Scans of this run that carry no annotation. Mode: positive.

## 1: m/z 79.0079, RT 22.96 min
61.0108:337 62.0187:79 62.9901:35 63.9979:999

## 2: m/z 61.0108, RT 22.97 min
58.9954:7 61.0109:999

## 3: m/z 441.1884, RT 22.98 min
76.0403:53 80.9480:286 90.9769:99 171.0058:281 178.9458:131 189.0156:132 315.1566:999 347.6773:55

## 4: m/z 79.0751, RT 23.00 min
61.0108:346 62.0186:85 62.9901:36 63.9978:999

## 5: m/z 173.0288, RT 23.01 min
116.9663:54 130.9820:85 144.9977:110 156.9979:51 159.0133:999 173.0290:290

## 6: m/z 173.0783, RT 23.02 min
116.9663:51 130.9820:102 144.9976:111 156.9976:58 159.0133:999 173.0786:486

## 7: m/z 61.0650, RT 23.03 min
61.0109:857 61.0399:42 61.0650:999 61.0843:285

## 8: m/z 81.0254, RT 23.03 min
63.0066:358 64.0145:86 64.9859:36 65.9937:999

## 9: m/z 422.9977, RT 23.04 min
53.0146:38 82.9448:51 90.8628:35 90.9768:103 110.9900:47 178.9455:42 180.0631:152 181.0665:81 193.9611:41 205.0052:48 210.0865:47 221.0190:390 223.0158:782 240.9819:892 242.9790:437 275.7563:37 287.0599:289 287.1962:88 290.2099:39 422.9987:999

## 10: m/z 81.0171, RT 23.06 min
63.0066:210 64.0145:50 64.9859:20 65.9937:591 81.0171:999

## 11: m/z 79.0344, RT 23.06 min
61.0108:354 62.0186:84 62.9901:36 63.9978:999

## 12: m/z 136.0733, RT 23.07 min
55.0008:162 66.9797:141 68.0802:142 70.0743:130 75.9877:155 119.0353:177 136.0754:999

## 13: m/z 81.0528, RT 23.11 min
63.0066:362 64.0145:89 64.9859:35 65.9937:999 81.0529:368

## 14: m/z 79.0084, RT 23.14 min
61.0108:344 62.0186:82 62.9901:39 63.9979:999

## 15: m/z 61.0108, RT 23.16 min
61.0109:864 61.0399:37 61.0650:999 61.0844:295

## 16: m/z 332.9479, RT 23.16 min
82.0790:53 238.2859:56 240.0925:54 332.9484:999

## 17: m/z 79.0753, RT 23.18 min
61.0108:346 62.0187:85 62.9901:35 63.9979:999

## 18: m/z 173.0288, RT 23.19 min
116.9662:50 130.9820:96 144.9977:114 156.9978:57 159.0134:999 173.0290:303

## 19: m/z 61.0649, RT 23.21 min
61.0109:777 61.0399:37 61.0650:999 61.0844:305

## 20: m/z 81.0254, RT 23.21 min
63.0066:363 64.0144:79 64.9859:37 65.9937:999

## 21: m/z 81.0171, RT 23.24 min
63.0066:216 64.0144:52 64.9859:21 65.9937:595 81.0171:999

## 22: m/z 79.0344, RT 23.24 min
61.0108:346 62.0186:81 62.9901:35 63.9978:999

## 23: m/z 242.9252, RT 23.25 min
180.0632:999 197.0899:280

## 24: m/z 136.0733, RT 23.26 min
70.0278:840 91.0544:999 96.9765:994

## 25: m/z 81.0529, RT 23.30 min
63.0066:347 64.0145:83 64.9859:34 65.9937:999 81.0528:216

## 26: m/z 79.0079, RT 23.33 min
61.0108:343 62.0186:86 62.9901:37 63.9978:999

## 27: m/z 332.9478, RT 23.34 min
73.9773:58 93.9427:42 119.0855:52 153.1582:41 208.9587:93 308.2793:57 321.1560:48 332.9486:999

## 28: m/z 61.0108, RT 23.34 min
61.0109:656 61.0399:40 61.0650:999 61.0843:345

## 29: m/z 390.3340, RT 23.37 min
178.9454:30 234.1311:31 253.9766:49 280.1393:31 360.3237:999 390.3317:51

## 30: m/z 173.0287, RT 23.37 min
116.9664:51 130.9820:90 144.9977:107 156.9978:50 159.0134:999 173.0291:276

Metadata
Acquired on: Q Exactive HF
Setting: river, Luxembourg monitoring
Material: river surface water
Method: LC-HRMS Q Exactive HF, positive mode
Extract: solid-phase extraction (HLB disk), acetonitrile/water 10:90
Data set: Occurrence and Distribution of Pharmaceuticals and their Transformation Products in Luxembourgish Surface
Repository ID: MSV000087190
